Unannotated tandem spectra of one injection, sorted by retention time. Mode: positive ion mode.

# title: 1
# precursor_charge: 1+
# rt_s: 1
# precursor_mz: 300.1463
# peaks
114.0765;317
125.1371;191
173.1670;126
190.0902;107
225.1915;94
227.1657;424
243.1913;294
265.2797;30
268.3034;683
281.3009;197
282.3273;837
283.2446;999
284.3237;118

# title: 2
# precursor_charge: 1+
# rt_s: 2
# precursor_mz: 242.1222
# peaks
124.0565;30
156.1272;12
172.1873;22
183.1777;39
207.0184;428
225.2232;999

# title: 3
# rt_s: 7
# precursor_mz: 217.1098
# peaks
80.9431;17
83.0140;87
89.1084;29
103.0871;38
111.0444;90
130.1713;19
143.0976;28
145.0538;167
155.1007;462
173.0514;999
199.1576;143
200.1610;67

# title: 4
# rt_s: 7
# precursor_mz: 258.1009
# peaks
126.1012;15
141.1097;14
178.1539;13
191.1867;13
240.9842;17
258.0975;999

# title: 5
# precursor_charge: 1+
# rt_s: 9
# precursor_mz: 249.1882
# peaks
99.0979;43
118.0321;124
133.1544;771
160.1688;43
161.1372;999
175.1397;49
203.2159;94
217.2377;60
231.2062;152
232.2111;33

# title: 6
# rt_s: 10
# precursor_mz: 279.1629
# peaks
81.0414;41
134.9558;37
144.8903;23
149.0045;623
171.0895;52
173.1703;69
197.0375;158
204.1021;117
205.0616;999
219.2036;143
221.1860;339
223.1935;120
233.1326;188
251.2113;73
261.1873;513
262.2276;155

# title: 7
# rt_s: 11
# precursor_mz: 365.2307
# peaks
113.0280;143
135.0756;157
138.0646;69
155.0551;294
193.1347;168
203.2570;157
211.2426;43
262.8599;89
277.1427;303
305.0630;30
320.9784;122
347.3118;999
347.9437;361

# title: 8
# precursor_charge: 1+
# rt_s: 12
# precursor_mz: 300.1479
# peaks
114.0480;56
123.1576;429
154.9552;38
197.0431;12
200.0224;137
212.0402;201
228.2034;137
240.1960;18
244.1900;266
255.8197;66
265.3065;39
268.3095;448
273.2612;36
282.3135;672
283.1154;999

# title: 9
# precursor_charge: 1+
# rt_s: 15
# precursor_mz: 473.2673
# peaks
167.0974;117
265.2596;189
267.1024;208
268.1507;241
283.3500;37
313.3618;163
326.1778;860
327.2498;168
341.2080;577
370.8831;60
373.2293;261
375.1917;339
385.7635;263
391.0107;100
392.0271;270
405.0679;180
415.1153;133
419.0234;54
429.0688;137
455.2581;857
456.2917;999

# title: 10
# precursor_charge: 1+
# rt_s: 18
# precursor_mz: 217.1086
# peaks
84.9499;83
89.1104;60
119.1153;23
129.0970;321
155.1125;935
158.0098;22
172.9677;999
189.1454;74
199.0749;819
207.9764;157

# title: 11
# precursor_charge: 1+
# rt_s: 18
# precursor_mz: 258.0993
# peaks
95.1299;18
100.0154;17
121.1307;16
144.9817;17
175.0271;16
225.0605;17
256.2296;18
258.0972;999

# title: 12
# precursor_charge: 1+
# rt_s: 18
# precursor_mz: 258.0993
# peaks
54.9477;107
197.1750;320
213.2668;107
216.2271;999

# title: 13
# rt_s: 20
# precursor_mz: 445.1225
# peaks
181.1156;13
206.0229;40
209.1606;17
238.1949;101
262.8423;23
267.2018;17
302.9796;33
304.2334;106
325.2765;43
329.0296;40
341.0226;125
357.2629;11
359.1190;27
359.9232;60
362.8836;208
367.4162;39
378.0710;29
383.4732;29
384.9439;61
387.3112;23
392.1963;86
401.1577;50
426.4693;12
427.3963;87
428.9147;999
437.2742;52

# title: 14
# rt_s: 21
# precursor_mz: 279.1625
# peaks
118.9999;27
149.0998;755
153.1456;18
165.1232;18
167.0403;45
176.8528;69
183.0937;114
195.2090;77
198.1268;73
203.1958;18
205.1403;999
223.2574;18
233.2812;49
261.2567;338
264.2944;103

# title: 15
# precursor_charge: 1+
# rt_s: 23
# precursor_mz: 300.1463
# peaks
75.1074;22
123.1357;56
237.0819;105
242.2604;74
255.2751;70
269.3398;62
282.3428;999
283.2681;626

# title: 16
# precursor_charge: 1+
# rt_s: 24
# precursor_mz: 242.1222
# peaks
109.1145;96
132.1745;48
151.1375;200
161.0989;146
164.1064;347
197.9203;28
207.1367;334
224.0469;205
225.2682;999

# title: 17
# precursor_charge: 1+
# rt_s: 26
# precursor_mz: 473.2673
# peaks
207.0509;101
241.0385;140
253.0363;623
269.1526;176
281.1640;119
298.1226;330
341.7451;46
345.0882;423
357.2448;527
378.0462;133
383.2559;95
387.0053;300
388.1964;187
391.0585;999
413.3064;238
415.7408;138
455.7216;257

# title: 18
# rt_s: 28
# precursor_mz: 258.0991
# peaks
94.9250;17
144.0668;19
164.2127;18
217.9860;16
252.0366;20
254.9284;18
258.0973;999

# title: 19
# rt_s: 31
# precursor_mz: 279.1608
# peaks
109.1426;53
149.0088;172
153.1552;32
166.1504;189
167.1640;129
189.0981;72
205.0783;999
221.1563;254
223.1840;135
243.2352;459
261.1192;954

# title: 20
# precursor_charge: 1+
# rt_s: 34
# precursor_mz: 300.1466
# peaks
143.1002;150
156.9477;71
190.1920;179
199.0154;203
214.9850;166
218.1676;62
243.2554;45
258.3080;212
265.2472;186
283.2461;999

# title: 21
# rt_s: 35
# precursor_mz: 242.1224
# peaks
143.1227;37
157.1079;270
183.0294;33
183.8576;56
207.1459;92
224.0851;359
225.2451;999

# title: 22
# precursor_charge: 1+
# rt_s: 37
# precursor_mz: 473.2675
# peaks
212.1121;173
213.0960;224
247.1595;266
255.2687;417
280.1878;316
292.0141;519
315.0586;93
317.2671;222
332.8635;361
351.3333;882
355.0042;405
357.1794;140
378.9545;584
385.8992;244
388.0901;678
389.6732;500
390.9767;679
397.3577;146
399.4669;383
413.3099;824
414.4095;226
415.1425;999
421.3526;253
440.9613;522
455.2388;224
456.1588;760

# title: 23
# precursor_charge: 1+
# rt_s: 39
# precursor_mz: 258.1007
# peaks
90.9640;19
100.0147;16
141.9025;18
186.0602;41
204.1802;18
218.9527;20
258.0973;999

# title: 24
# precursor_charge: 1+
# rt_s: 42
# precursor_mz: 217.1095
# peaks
87.1040;68
129.1249;22
143.1294;71
155.1155;555
157.9997;155
173.1143;999
199.1946;680

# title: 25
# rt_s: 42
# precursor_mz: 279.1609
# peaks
99.8801;432
117.0976;409
180.8990;412
220.9738;999

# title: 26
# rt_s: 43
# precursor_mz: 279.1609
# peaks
57.0527;18
99.1154;17
125.1239;117
133.1393;23
141.1847;68
147.1956;28
149.0755;260
167.1202;66
169.1232;30
173.0721;208
177.1248;17
183.1707;40
196.8585;42
205.0480;999
219.1342;107
221.0462;35
223.0365;89
235.2200;20
243.1659;15
251.1420;64
259.9311;37
261.2679;122
262.0450;117

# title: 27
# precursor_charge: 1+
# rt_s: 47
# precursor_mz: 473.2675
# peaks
123.0704;400
136.9084;381
181.1432;213
187.0114;501
197.0499;39
255.1215;63
265.2558;236
295.2139;590
326.9621;624
328.0452;429
329.0690;999
332.9669;352
341.2134;508
355.1391;134
357.2745;557
388.7114;776
391.2692;244
408.7740;682
412.8080;413
414.7575;845
415.9385;378
417.1501;180
429.2075;422
438.1848;97
439.4639;220
446.6601;637
454.2765;212

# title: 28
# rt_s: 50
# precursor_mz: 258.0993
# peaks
100.0163;16
100.8537;18
138.0185;18
138.0281;16
200.9383;18
258.0976;999

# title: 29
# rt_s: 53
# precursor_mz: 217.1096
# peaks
111.1154;215
129.0741;143
147.1718;35
155.1168;339
158.0492;62
173.1247;874
199.1887;999

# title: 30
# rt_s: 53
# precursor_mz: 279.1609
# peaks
74.9685;106
86.9588;45
95.1152;37
123.0765;78
135.1155;19
148.9855;308
151.1609;60
152.8460;31
163.1122;35
181.1010;83
205.0886;999
209.1440;86
219.1208;20
223.1324;99
243.2361;145
247.2699;126
261.2438;456

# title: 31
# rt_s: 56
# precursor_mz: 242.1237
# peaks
112.0542;156
154.1675;258
169.1115;77
183.2145;34
200.1594;213
223.1275;199
224.1854;999
225.2008;516

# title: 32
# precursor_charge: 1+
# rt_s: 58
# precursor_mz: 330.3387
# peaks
88.0921;252
119.0582;397
175.0822;105
177.0962;298
186.0642;691
186.9815;245
189.2144;686
245.1637;152
248.1962;305
249.0438;554
251.2018;272
252.0861;209
274.1661;205
287.9511;999
313.3857;872

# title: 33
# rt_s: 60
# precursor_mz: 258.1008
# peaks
100.0199;19
149.0675;17
162.1685;15
175.0254;17
207.9523;17
235.0118;18
241.1433;18
258.0974;999

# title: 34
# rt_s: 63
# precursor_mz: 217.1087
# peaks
111.1266;27
129.0900;153
145.0597;25
155.1217;838
156.8571;62
173.1210;999
199.1051;957

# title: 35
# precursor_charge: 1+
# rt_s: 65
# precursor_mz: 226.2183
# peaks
94.9866;161
136.0985;319
138.1477;259
141.1193;149
148.1367;137
154.1720;43
155.1363;329
166.0759;306
180.1202;206
192.0938;214
193.1174;999
194.2257;362
208.1410;315
209.2261;669

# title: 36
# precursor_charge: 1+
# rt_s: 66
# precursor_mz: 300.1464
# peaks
81.1103;205
99.0311;77
109.1243;135
156.0291;25
211.8418;149
242.2338;153
253.2785;361
255.2860;119
282.3078;503
283.2154;999

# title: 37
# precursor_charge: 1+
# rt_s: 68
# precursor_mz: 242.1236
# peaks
81.1021;29
142.1842;107
158.1665;44
182.2346;59
184.1823;25
205.2243;38
224.2656;999
225.1610;658

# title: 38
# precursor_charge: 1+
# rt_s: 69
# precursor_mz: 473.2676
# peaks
130.0461;365
177.1269;69
178.2089;85
179.0198;194
265.1912;151
281.2610;146
303.3044;169
317.0029;160
324.3313;147
343.1290;44
388.1052;99
396.7333;237
399.3493;178
401.1555;129
410.8709;212
414.9308;199
416.3390;117
417.1142;153
425.8442;122
438.1234;150
443.3580;154
455.3929;999

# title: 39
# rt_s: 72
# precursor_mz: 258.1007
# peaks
128.9452;17
142.1600;21
254.9060;17
258.0971;999

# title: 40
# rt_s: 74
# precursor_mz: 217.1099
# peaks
111.1215;139
115.1107;49
147.1739;41
173.1656;273
199.1328;999

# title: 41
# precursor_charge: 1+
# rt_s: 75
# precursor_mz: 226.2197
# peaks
150.1567;788
166.0861;618
167.2133;169
170.1272;67
180.1039;154
192.8640;779
208.1876;999
209.2339;272

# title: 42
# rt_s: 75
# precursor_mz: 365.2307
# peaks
101.0774;309
147.1954;251
165.1139;75
167.1783;66
169.1013;254
186.1206;53
211.2604;92
230.1689;25
239.1926;206
247.0869;407
248.2513;33
249.1881;64
254.2955;223
265.0498;391
267.2925;559
273.1857;524
281.9373;49
286.9490;61
305.2251;162
305.8363;158
307.2127;260
309.1970;42
347.2895;999

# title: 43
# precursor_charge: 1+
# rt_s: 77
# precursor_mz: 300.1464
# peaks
99.0067;19
101.1218;30
106.0836;35
202.0651;15
218.1235;198
226.1613;108
263.1190;25
268.2929;255
282.3435;313
283.3430;999

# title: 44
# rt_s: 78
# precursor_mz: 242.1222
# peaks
81.0901;141
134.9380;178
183.1477;114
198.2063;256
206.1804;320
214.2595;206
224.2410;999

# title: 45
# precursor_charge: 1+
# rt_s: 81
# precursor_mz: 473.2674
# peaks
211.1320;91
223.1900;193
251.2036;324
255.2133;451
267.1866;257
271.2808;999
297.1988;214
323.2717;461
323.9353;64
330.0980;233
333.2639;319
357.2162;50
365.0704;145
379.2860;251
386.2506;272
387.9676;807
391.1435;662
405.1928;295
415.3881;389
416.4008;399
429.0914;333
435.8301;253
437.2237;151
445.7834;113
453.9734;203
455.1892;974
456.4686;472

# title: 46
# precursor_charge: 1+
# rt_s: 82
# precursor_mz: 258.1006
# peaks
137.8313;15
141.1848;17
185.8519;20
186.0596;38
249.1169;17
258.0975;999

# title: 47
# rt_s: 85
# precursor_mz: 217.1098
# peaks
111.0765;401
119.1369;122
125.0978;32
129.0201;94
155.0452;910
157.1218;22
157.9521;82
173.1061;470
185.1656;171
198.9888;999

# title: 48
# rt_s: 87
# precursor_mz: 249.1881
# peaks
90.9478;21
118.1488;136
133.0916;55
165.1877;14
176.1392;999
193.0900;32
222.2767;42

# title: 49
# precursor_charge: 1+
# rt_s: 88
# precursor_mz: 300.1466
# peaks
135.1279;12
137.1397;228
176.0246;70
211.1633;37
226.1717;215
237.1491;93
244.1738;80
258.2021;76
264.1669;164
268.2775;820
283.1188;999
287.1228;328

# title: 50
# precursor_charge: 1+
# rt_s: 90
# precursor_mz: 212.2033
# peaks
72.0147;566
97.8755;999
107.0663;444
136.1359;386
141.0208;68
154.0934;106
195.2188;579

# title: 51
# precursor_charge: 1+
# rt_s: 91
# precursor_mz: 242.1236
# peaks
142.1535;115
155.0685;32
200.1877;121
224.1941;342
225.2578;999

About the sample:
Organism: Homo sapiens
Instrument: LTQ Orbitrap Velos
Time: 48 h
Material: cells
Strain: HEK293T
Dataset: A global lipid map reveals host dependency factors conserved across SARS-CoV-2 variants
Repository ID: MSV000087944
